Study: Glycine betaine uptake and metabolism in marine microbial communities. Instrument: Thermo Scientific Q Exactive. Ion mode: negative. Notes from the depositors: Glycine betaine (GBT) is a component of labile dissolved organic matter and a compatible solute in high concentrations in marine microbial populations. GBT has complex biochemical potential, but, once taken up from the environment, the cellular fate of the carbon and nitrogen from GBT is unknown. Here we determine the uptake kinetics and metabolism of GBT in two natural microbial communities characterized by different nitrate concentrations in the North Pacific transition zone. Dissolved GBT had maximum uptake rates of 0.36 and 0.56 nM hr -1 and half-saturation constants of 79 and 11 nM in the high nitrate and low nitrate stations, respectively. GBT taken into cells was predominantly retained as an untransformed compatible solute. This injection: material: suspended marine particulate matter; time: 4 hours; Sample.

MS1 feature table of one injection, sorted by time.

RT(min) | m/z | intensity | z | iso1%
10.34 | 95.0239 | 2.2e5 | - | -
10.34 | 144.0558 | 1.3e5 | - | -
10.37 | 60.9735 | 1.2e5 | - | -
10.41 | 87.0439 | 2.6e5 | - | -
10.41 | 114.9351 | 2.4e5 | - | -
10.41 | 138.0187 | 1.5e5 | - | -
10.41 | 191.9752 | 1.2e5 | - | -
10.41 | 203.0925 | 9.0e4 | - | -
10.41 | 284.2678 | 9.0e4 | - | -
10.43 | 256.2364 | 1.2e5 | - | -
10.44 | 175.0619 | 1.9e5 | - | -
10.46 | 61.0270 | 3.2e5 | - | -
10.46 | 92.0494 | 1.5e5 | - | -
10.46 | 265.9103 | 1.2e5 | - | -
10.47 | 129.0547 | 8.0e4 | - | -
10.49 | 181.0713 | 3.0e5 | - | -
10.51 | 228.0134 | 2.0e5 | - | -
10.51 | 256.9467 | 1.7e5 | - | -
10.51 | 141.0005 | 9.4e4 | - | -
10.52 | 74.0235 | 1.3e5 | - | -
10.54 | 60.8696 | 5.7e5 | - | -
10.54 | 171.1383 | 2.1e5 | - | -
10.55 | 92.0242 | 2.8e5 | - | -
10.55 | 133.0510 | 2.2e5 | - | -
10.55 | 63.9995 | 1.5e5 | - | -
10.55 | 207.9529 | 1.1e5 | - | -
10.57 | 101.0233 | 1.6e5 | - | -
10.57 | 162.0666 | 1.2e5 | - | -
10.57 | 199.1699 | 8.2e4 | - | -
10.58 | 105.0447 | 4.7e5 | - | -
10.58 | 253.0930 | 4.2e5 | - | -
10.58 | 130.0400 | 4.0e5 | - | -
10.58 | 122.0347 | 1.7e5 | - | -
10.58 | 114.0185 | 1.3e5 | - | -
10.58 | 173.0460 | 1.2e5 | - | -
10.60 | 146.0715 | 1.4e5 | - | -
10.60 | 198.0781 | 1.3e5 | - | -
10.60 | 174.9404 | 1.1e5 | - | -
10.60 | 90.0086 | 1.0e5 | - | -
10.60 | 141.0007 | 8.6e4 | - | -
10.61 | 245.0432 | 6.3e5 | - | -
10.61 | 99.0188 | 1.7e5 | - | -
10.61 | 108.0192 | 1.2e5 | - | -
10.61 | 187.0619 | 8.4e4 | - | -
10.61 | 97.0396 | 8.0e4 | - | -
10.63 | 173.0819 | 1.9e5 | - | -
10.63 | 189.0774 | 1.3e5 | - | -
10.64 | 138.0663 | 1.7e5 | - | -
10.66 | 203.9287 | 1.1e5 | - | -
10.66 | 190.0730 | 1.0e5 | - | -
10.66 | 157.0116 | 1.0e5 | - | -
10.67 | 230.9672 | 9.2e4 | - | -
10.69 | 140.9646 | 3.6e5 | - | -
10.69 | 188.9539 | 2.7e5 | - | -
10.69 | 134.9596 | 2.5e5 | - | -
10.69 | 80.0106 | 9.9e4 | - | -
10.71 | 246.9299 | 1.2e5 | - | -
10.72 | 61.9912 | 1.2e5 | - | -
10.72 | 173.9568 | 1.1e5 | - | -
10.74 | 78.9176 | 1.8e5 | - | -
10.74 | 129.0548 | 1.1e5 | - | -
10.75 | 95.9790 | 4.4e5 | - | -
10.75 | 117.9276 | 1.2e5 | - | -
10.75 | 117.0185 | 9.9e4 | - | -
10.75 | 96.9837 | 9.3e4 | - | -
10.77 | 163.0617 | 4.8e5 | - | -
10.77 | 154.9466 | 3.7e5 | - | -
10.77 | 162.0665 | 2.8e5 | - | -
10.77 | 96.9763 | 2.6e5 | - | -
10.77 | 124.0505 | 2.4e5 | - | -
10.77 | 110.0348 | 1.8e5 | - | -
10.77 | 61.0104 | 1.4e5 | - | -
10.79 | 232.9241 | 1.2e5 | - | -
10.79 | 146.0239 | 1.1e5 | - | -
10.80 | 194.9054 | 3.2e5 | - | -
10.80 | 61.0052 | 2.3e5 | - | -
10.80 | 114.9350 | 2.1e5 | - | -
10.80 | 237.1244 | 1.5e5 | - | -
10.82 | 82.0286 | 4.7e5 | - | -
10.82 | 123.0553 | 3.3e5 | - | -
10.82 | 177.0775 | 2.0e5 | - | -
10.82 | 198.9556 | 1.7e5 | - | -
10.82 | 256.2364 | 1.2e5 | - | -
10.83 | 88.0028 | 9.9e4 | - | -
10.85 | 105.0447 | 6.7e5 | - | -
10.85 | 120.0556 | 6.5e5 | - | -
10.85 | 171.0669 | 6.3e5 | - | -
10.85 | 130.0400 | 6.3e5 | - | -
10.85 | 157.0512 | 5.3e5 | - | -
10.85 | 159.0668 | 5.0e5 | - | -
10.85 | 133.0510 | 4.6e5 | - | -
10.85 | 136.0506 | 4.3e5 | - | -
10.85 | 186.0779 | 4.0e5 | - | -
10.85 | 134.0350 | 3.8e5 | - | -
10.85 | 90.0086 | 3.8e5 | - | -
10.85 | 172.0622 | 3.5e5 | - | -
10.85 | 175.0617 | 3.4e5 | - | -
10.85 | 144.0558 | 3.3e5 | - | -
10.85 | 189.0775 | 2.8e5 | - | -
10.85 | 198.0780 | 2.1e5 | - | -
10.85 | 190.0729 | 2.0e5 | - | -
10.85 | 173.0459 | 1.7e5 | - | -
10.85 | 149.0460 | 1.7e5 | - | -
10.85 | 133.0397 | 1.7e5 | - | -
10.85 | 95.0239 | 1.7e5 | - | -
10.85 | 93.0082 | 1.4e5 | - | -
10.87 | 102.0549 | 1.6e5 | - | -
10.88 | 256.9467 | 2.0e5 | - | -
10.88 | 171.1384 | 9.9e4 | - | -
10.90 | 61.0036 | 4.1e5 | - | -
10.90 | 114.9351 | 2.4e5 | - | -
10.90 | 61.0086 | 1.4e5 | - | -
10.90 | 114.0186 | 1.2e5 | - | -
10.96 | 228.0155 | 2.1e5 | - | -
10.96 | 174.0770 | 1.3e5 | - | -
10.96 | 128.0341 | 1.1e5 | - | -
10.98 | 148.0507 | 6.0e5 | - | -
10.98 | 120.0557 | 5.7e5 | - | -
10.98 | 130.0400 | 5.6e5 | - | -
10.98 | 65.0134 | 5.5e5 | - | -
10.98 | 121.0509 | 5.4e5 | - | -
10.98 | 136.0506 | 5.2e5 | - | -
10.98 | 171.0668 | 5.0e5 | - | -
10.98 | 157.0511 | 4.8e5 | - | -
10.98 | 82.0398 | 4.1e5 | - | -
10.98 | 122.0347 | 4.0e5 | - | -
10.98 | 175.0619 | 3.5e5 | - | -
10.98 | 95.0239 | 2.8e5 | - | -
10.98 | 61.0053 | 1.5e5 | - | -
10.98 | 256.2363 | 1.3e5 | - | -
10.99 | 129.0548 | 9.6e4 | - | -
10.99 | 88.0028 | 8.9e4 | - | -
11.01 | 126.0021 | 3.7e5 | - | -
11.01 | 79.9561 | 1.8e5 | - | -
11.01 | 101.0233 | 1.1e5 | - | -
11.01 | 129.0912 | 1.1e5 | - | -
11.03 | 141.0005 | 1.1e5 | - | -
11.04 | 125.0098 | 1.8e5 | - | -
11.04 | 116.9334 | 1.2e5 | - | -
11.06 | 192.9718 | 1.4e5 | - | -
11.09 | 177.0775 | 9.4e4 | - | -
11.11 | 174.9404 | 1.4e5 | - | -
11.11 | 85.0283 | 1.1e5 | - | -
11.12 | 147.0667 | 1.9e5 | - | -
11.12 | 346.8724 | 1.3e5 | - | -
11.15 | 60.9566 | 3.6e5 | - | -
11.15 | 146.0238 | 1.3e5 | - | -
11.15 | 345.1308 | 1.2e5 | - | -
11.15 | 222.9299 | 1.1e5 | - | -
11.17 | 61.0056 | 2.1e5 | - | -
11.19 | 61.0270 | 3.1e5 | - | -
11.19 | 61.9981 | 2.0e5 | - | -
11.19 | 80.0105 | 1.2e5 | - | -
11.19 | 117.9276 | 1.1e5 | - | -
11.19 | 117.0182 | 8.4e4 | - | -
11.20 | 61.0359 | 3.3e5 | - | -
11.20 | 404.5592 | 2.1e5 | - | -
11.20 | 171.1383 | 1.4e5 | - | -
11.20 | 322.9189 | 1.3e5 | - | -
11.20 | 348.8699 | 1.1e5 | - | -
11.22 | 199.1699 | 1.0e5 | - | -
11.25 | 138.0187 | 1.6e5 | - | -
11.25 | 198.9555 | 1.4e5 | - | -
11.27 | 91.0581 | 4.0e5 | - | -
11.28 | 312.1304 | 1.7e5 | - | -
11.31 | 115.0390 | 1.6e5 | - | -
11.31 | 112.9981 | 1.5e5 | - | -
11.33 | 88.0392 | 2.1e5 | - | -
11.34 | 78.9176 | 1.4e5 | - | -
11.36 | 65.0133 | 6.2e5 | - | -
11.36 | 92.0242 | 5.6e5 | - | -
11.36 | 68.0130 | 5.5e5 | - | -
11.36 | 136.0506 | 5.0e5 | - | -
11.36 | 134.0350 | 4.6e5 | - | -
11.36 | 99.0188 | 1.6e5 | - | -
11.36 | 192.9718 | 1.5e5 | - | -
11.37 | 174.9405 | 1.1e5 | - | -
11.40 | 137.9395 | 1.2e5 | - | -
11.40 | 203.9283 | 8.7e4 | - | -
11.42 | 155.0584 | 4.5e5 | - | -
11.42 | 88.0028 | 1.2e5 | - | -
11.44 | 101.0233 | 1.3e5 | - | -
11.44 | 222.9147 | 9.2e4 | - | -
11.45 | 280.9057 | 2.1e5 | - | -
11.45 | 146.0715 | 1.3e5 | - | -
11.47 | 145.0511 | 6.1e5 | - | -
11.47 | 66.0085 | 2.5e5 | - | -
11.47 | 111.0553 | 1.6e5 | - | -
11.47 | 265.9102 | 1.4e5 | - | -
11.47 | 93.0082 | 1.2e5 | - | -
11.47 | 96.0556 | 1.2e5 | - | -
11.48 | 191.9752 | 1.4e5 | - | -
11.48 | 190.9181 | 1.3e5 | - | -
11.48 | 173.0824 | 1.0e5 | - | -
11.50 | 61.0169 | 2.8e5 | - | -
11.50 | 61.0041 | 2.2e5 | - | -
11.51 | 163.0617 | 3.4e5 | - | -
11.51 | 147.0667 | 1.8e5 | - | -
11.51 | 177.0775 | 1.8e5 | - | -
11.51 | 110.0348 | 1.5e5 | - | -
